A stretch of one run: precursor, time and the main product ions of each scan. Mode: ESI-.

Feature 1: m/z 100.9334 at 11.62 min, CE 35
51.971 [67%] / 54.111 [67%] / 54.425 [73%] / 54.779 [100%]

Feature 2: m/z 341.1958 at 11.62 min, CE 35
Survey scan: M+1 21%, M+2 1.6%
183.012 [10%] / 184.015 [11%] / 185.008 [39%] / 185.017 [6%] / 186.016 [6%] / 216.989 [3%] / 236.995 [3%] / 341.197 [100%]

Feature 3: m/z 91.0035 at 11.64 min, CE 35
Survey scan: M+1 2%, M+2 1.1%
55.430 [100%] / 58.555 [86%] / 74.092 [91%] / 79.618 [92%] / 86.955 [88%]

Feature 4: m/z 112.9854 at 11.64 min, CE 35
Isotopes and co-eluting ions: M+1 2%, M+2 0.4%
68.995 [100%]

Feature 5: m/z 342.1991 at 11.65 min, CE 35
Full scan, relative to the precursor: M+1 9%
93.024 [2%] / 118.868 [2%] / 184.014 [4%] / 185.008 [22%] / 185.016 [4%] / 186.010 [11%] / 187.018 [3%] / 217.992 [3%] / 315.171 [2%] / 342.198 [100%]

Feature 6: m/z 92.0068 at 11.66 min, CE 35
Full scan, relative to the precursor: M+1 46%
52.916 [70%] / 56.001 [77%] / 57.975 [72%] / 63.018 [100%] / 64.073 [64%] / 65.074 [71%] / 73.973 [74%] / 76.031 [71%] / 84.883 [82%] / 85.977 [68%]

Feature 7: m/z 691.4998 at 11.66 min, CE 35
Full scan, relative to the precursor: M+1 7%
152.996 [19%] / 227.202 [28%] / 253.217 [82%] / 254.220 [100%] / 255.221 [29%] / 255.235 [84%] / 256.237 [60%] / 257.239 [19%] / 645.451 [19%] / 691.504 [63%]

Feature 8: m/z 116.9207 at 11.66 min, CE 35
73.029 [5%] / 99.925 [100%] / 100.926 [9%]

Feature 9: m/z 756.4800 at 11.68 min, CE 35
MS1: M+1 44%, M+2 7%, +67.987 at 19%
253.217 [100%] / 255.233 [37%] / 688.492 [42%]

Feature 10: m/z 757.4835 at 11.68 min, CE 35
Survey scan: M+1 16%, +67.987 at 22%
140.011 [6%] / 196.038 [4%] / 253.217 [100%] / 254.221 [53%] / 255.233 [38%] / 256.236 [20%] / 688.492 [10%] / 689.496 [56%]

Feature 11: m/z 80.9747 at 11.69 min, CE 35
64.295 [100%] / 71.299 [88%] / 71.768 [83%]

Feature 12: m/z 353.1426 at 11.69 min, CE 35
84.938 [17%] / 96.960 [30%] / 100.933 [24%] / 116.928 [100%] / 150.000 [20%] / 150.007 [18%] / 183.012 [38%] / 228.989 [16%] / 248.995 [18%] / 353.142 [55%]

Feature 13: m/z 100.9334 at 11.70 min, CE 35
84.760 [86%] / 87.731 [80%] / 89.918 [82%] / 92.199 [100%]

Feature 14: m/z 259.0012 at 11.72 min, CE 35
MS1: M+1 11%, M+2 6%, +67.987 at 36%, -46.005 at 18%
54.912 [14%] / 61.988 [26%] / 102.948 [31%] / 146.938 [36%] / 149.982 [17%] / 149.989 [17%] / 150.011 [15%] / 154.992 [100%] / 174.956 [18%] / 174.998 [53%]

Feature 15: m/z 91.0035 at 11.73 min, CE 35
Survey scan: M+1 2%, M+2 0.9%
57.975 [88%] / 59.210 [77%] / 61.159 [86%] / 72.670 [97%] / 75.800 [92%] / 77.707 [85%] / 84.289 [100%]

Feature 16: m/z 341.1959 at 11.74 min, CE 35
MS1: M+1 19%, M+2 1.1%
183.012 [10%] / 184.014 [8%] / 185.008 [31%] / 185.016 [5%] / 186.015 [13%] / 186.024 [2%] / 216.989 [11%] / 236.995 [7%] / 257.002 [2%] / 341.197 [100%]

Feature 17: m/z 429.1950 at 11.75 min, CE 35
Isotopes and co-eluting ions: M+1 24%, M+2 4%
100.933 [100%] / 115.920 [5%] / 172.954 [6%] / 429.194 [7%]

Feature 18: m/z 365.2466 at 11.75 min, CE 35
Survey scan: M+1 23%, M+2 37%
76.080 [11%] / 183.012 [21%] / 203.213 [12%] / 241.920 [12%] / 260.997 [15%] / 270.890 [17%] / 276.912 [13%] / 297.153 [100%] / 298.155 [21%]

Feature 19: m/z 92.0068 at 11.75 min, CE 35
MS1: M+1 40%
57.169 [82%] / 58.306 [80%] / 61.581 [100%] / 63.196 [95%] / 66.898 [95%] / 83.947 [89%]

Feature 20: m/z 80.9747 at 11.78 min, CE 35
58.253 [84%] / 58.913 [100%] / 60.939 [79%] / 64.110 [78%] / 64.317 [86%] / 67.414 [78%]

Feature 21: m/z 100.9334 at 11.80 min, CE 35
59.976 [97%] / 60.020 [92%] / 61.315 [91%] / 67.968 [100%] / 68.751 [98%] / 78.190 [98%]

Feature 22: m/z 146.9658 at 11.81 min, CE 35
61.988 [100%]

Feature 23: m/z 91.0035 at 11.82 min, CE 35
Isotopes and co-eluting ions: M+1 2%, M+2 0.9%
59.363 [85%] / 62.267 [99%] / 73.602 [83%] / 83.279 [82%] / 84.163 [81%] / 87.391 [100%] / 89.053 [96%]

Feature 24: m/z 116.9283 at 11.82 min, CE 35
73.029 [6%] / 99.926 [100%] / 100.926 [10%] / 116.928 [71%]

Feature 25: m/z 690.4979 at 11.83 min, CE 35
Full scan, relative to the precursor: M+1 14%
140.011 [9%] / 227.201 [24%] / 253.217 [100%] / 254.221 [98%] / 255.222 [12%] / 255.235 [72%] / 256.236 [36%] / 257.239 [14%] / 283.264 [9%] / 690.500 [56%]

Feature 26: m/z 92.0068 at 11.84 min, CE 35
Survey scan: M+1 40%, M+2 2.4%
52.119 [85%] / 55.139 [100%] / 69.668 [85%] / 71.271 [88%] / 78.083 [85%] / 78.357 [83%]

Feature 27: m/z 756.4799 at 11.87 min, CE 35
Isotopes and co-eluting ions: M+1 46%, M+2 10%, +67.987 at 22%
253.217 [100%] / 255.233 [33%] / 688.492 [40%]

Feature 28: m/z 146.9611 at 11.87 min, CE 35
61.988 [100%]

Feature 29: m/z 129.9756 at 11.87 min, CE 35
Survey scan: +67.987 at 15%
61.988 [100%]

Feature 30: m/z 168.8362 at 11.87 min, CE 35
82.954 [11%] / 114.968 [8%] / 138.070 [8%] / 168.836 [100%]

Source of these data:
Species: Vibrio cholerae
Instrument: Thermo Fusion Orbitrap
Material: bacterial cells
Method: rp neg
Strain: N16961 background
Run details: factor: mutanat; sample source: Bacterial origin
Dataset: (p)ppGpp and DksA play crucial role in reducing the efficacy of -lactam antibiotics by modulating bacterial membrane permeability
